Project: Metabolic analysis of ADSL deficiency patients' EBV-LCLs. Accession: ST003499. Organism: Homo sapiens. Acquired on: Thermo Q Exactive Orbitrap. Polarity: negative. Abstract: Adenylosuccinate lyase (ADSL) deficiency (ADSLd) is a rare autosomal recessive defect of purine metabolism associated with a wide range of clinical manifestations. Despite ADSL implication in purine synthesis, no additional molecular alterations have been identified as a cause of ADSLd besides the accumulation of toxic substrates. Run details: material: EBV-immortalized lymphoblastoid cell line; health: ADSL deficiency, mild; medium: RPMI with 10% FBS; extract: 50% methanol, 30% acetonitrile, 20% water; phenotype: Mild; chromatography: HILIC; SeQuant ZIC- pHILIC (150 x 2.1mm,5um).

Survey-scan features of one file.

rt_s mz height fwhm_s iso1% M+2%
140 252.884 6.8e4 12 - -
140 267.233 6.7e4 6 - -
140 176.976 5.3e4 9 - -
141 194.906 6.5e5 21 - -
141 334.897 2.6e5 21 - -
141 162.903 1.0e5 19 - -
141 195.906 1.0e5 16 - -
141 116.960 9.7e4 20 - -
141 186.973 8.9e4 20 - -
141 377.984 6.5e4 20 - -
142 190.016 1.2e5 11 - -
142 290.030 9.1e4 15 - -
142 219.207 8.0e4 9 - -
142 235.954 7.7e4 9 - -
144 248.973 6.9e5 313 - -
144 166.957 2.3e5 122 - -
144 140.978 1.2e5 90 - -
144 444.199 1.0e5 36 - -
144 268.925 8.3e4 12 - -
144 112.052 7.1e4 24 - -
144 280.983 6.6e4 37 - -
144 92.996 6.5e4 11 - -
144 83.036 6.3e4 9 - -
144 272.884 5.1e4 9 - -
145 162.960 5.7e5 41 - -
145 74.991 1.4e5 16 - -
145 219.165 1.4e5 58 - -
145 371.066 7.5e4 9 - -
146 75.002 5.7e5 12 - -
146 75.012 3.1e5 17 - -
146 266.741 8.3e4 59 - -
146 790.540 7.7e4 9 - -
146 172.024 6.2e4 5 - -
147 122.968 2.6e5 103 - -
147 272.922 6.8e4 26 - -
147 244.906 6.7e4 11 - -
147 219.142 5.9e4 9 - -
149 169.066 1.1e5 31 - -
149 215.838 6.9e4 13 - -
149 200.174 5.7e4 11 - -
149 219.158 4.9e4 14 - -
150 184.968 3.1e5 280 - -
150 763.562 2.9e5 11 42 -
150 279.233 1.9e5 25 - -
150 381.204 1.7e5 14 - -
150 330.172 1.1e5 29 - -
150 386.182 1.1e5 14 - -
150 221.150 9.9e4 95 - -
150 315.058 7.5e4 30 - -
150 188.952 5.7e4 5 - -
150 128.072 5.3e4 49 - -
151 100.041 3.5e5 350 - -
151 76.970 2.9e5 92 - -
151 199.007 2.8e5 15 - -
151 164.083 2.6e5 9 - -
151 152.072 2.0e5 11 - -
151 253.145 9.4e4 14 - -
151 794.555 9.3e4 6 - -
151 135.971 8.7e4 44 - -
151 210.114 8.1e4 13 - -
151 87.020 7.6e4 24 - -
151 146.926 7.6e4 8 - -
151 328.156 7.2e4 11 - -
151 325.185 5.0e4 11 - -
152 141.067 5.4e5 11 - -
152 129.019 5.3e5 10 - -
152 238.109 5.1e5 15 - -
152 116.935 4.7e5 7 - -
152 132.929 4.0e5 9 - -
152 214.833 3.9e5 11 - -
152 212.835 3.9e5 11 - -
152 194.869 2.5e5 27 - -
152 248.080 2.5e5 6 - -
152 260.129 2.3e5 7 - -
152 242.176 2.1e5 6 - -
152 216.831 1.8e5 9 - -
152 110.025 1.7e5 10 - -
152 464.315 1.6e5 5 - -
152 262.145 1.5e5 14 - -
152 337.907 1.3e5 16 - -
152 152.986 1.1e5 13 - -
152 193.087 1.0e5 7 - -
152 221.801 1.0e5 7 - -
152 193.050 9.6e4 10 - -
152 183.103 9.5e4 20 - -
152 203.869 9.5e4 5 - -
152 181.087 9.2e4 13 - -
152 223.799 9.0e4 9 - -
152 214.071 8.9e4 38 - -
152 279.124 7.7e4 7 - -
152 97.041 7.2e4 52 - -
154 199.061 5.2e5 5 - -
154 202.109 4.6e5 5 - -
154 171.066 4.4e5 10 - -
154 599.321 4.2e5 6 - -
154 480.310 4.0e5 5 - -
154 155.071 3.9e5 7 - -
154 556.327 3.8e5 4 - -
154 213.078 3.8e5 6 - -
154 215.093 3.7e5 6 - -
